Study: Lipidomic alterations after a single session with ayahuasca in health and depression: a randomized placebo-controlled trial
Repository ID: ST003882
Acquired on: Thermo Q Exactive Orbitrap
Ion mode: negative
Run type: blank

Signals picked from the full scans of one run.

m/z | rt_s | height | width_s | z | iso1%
513.3027 | 450 | 2.4e5 | 7 | 1 | 50
270.8986 | 450 | 1.6e5 | 39 | - | -
290.9060 | 450 | 1.1e5 | 17 | - | -
136.8630 | 450 | 1.1e5 | 9 | - | -
185.0278 | 450 | 1.1e5 | 14 | - | -
225.1133 | 450 | 1.0e5 | 8 | - | -
448.9971 | 450 | 9.0e4 | 5 | - | -
132.8679 | 451 | 3.4e5 | 80 | - | -
252.9787 | 451 | 3.0e5 | 13 | - | -
397.2814 | 451 | 1.7e5 | 6 | - | -
239.0957 | 451 | 1.5e5 | 30 | - | -
118.0412 | 451 | 1.3e5 | 25 | - | -
125.0432 | 451 | 9.4e4 | 30 | - | -
300.2626 | 451 | 8.9e4 | 17 | - | -
257.2395 | 451 | 8.2e4 | 30 | - | -
274.9622 | 451 | 7.8e4 | 8 | - | -
217.0140 | 452 | 3.1e5 | 17 | - | -
134.8653 | 452 | 2.1e5 | 20 | - | -
434.9322 | 452 | 1.2e5 | 51 | - | -
381.3374 | 452 | 1.2e5 | 22 | - | -
476.9848 | 452 | 9.6e4 | 14 | - | -
231.0873 | 453 | 1.3e5 | 14 | - | -
276.9430 | 453 | 1.1e5 | 14 | - | -
178.0953 | 453 | 1.1e5 | 4 | - | -
194.9281 | 453 | 9.9e4 | 12 | - | -
193.0871 | 453 | 8.1e4 | 9 | - | -
141.0116 | 454 | 3.0e5 | 15 | - | -
216.9920 | 454 | 2.8e5 | 17 | - | -
140.9718 | 455 | 1.6e5 | 25 | - | -
372.8655 | 455 | 1.3e5 | 69 | - | -
146.9596 | 456 | 1.6e5 | 7 | - | -
234.9287 | 456 | 1.0e5 | 21 | - | -
276.9313 | 456 | 8.5e4 | 11 | - | -
371.8682 | 456 | 1.6e5 | 14 | - | -
188.0353 | 456 | 1.4e5 | 37 | - | -
140.9863 | 456 | 1.1e5 | 19 | - | -
141.0617 | 457 | 1.5e5 | 14 | - | -
216.9871 | 457 | 1.3e5 | 7 | - | -
408.8698 | 457 | 1.1e5 | 9 | - | -
465.2632 | 457 | 9.4e4 | 8 | - | -
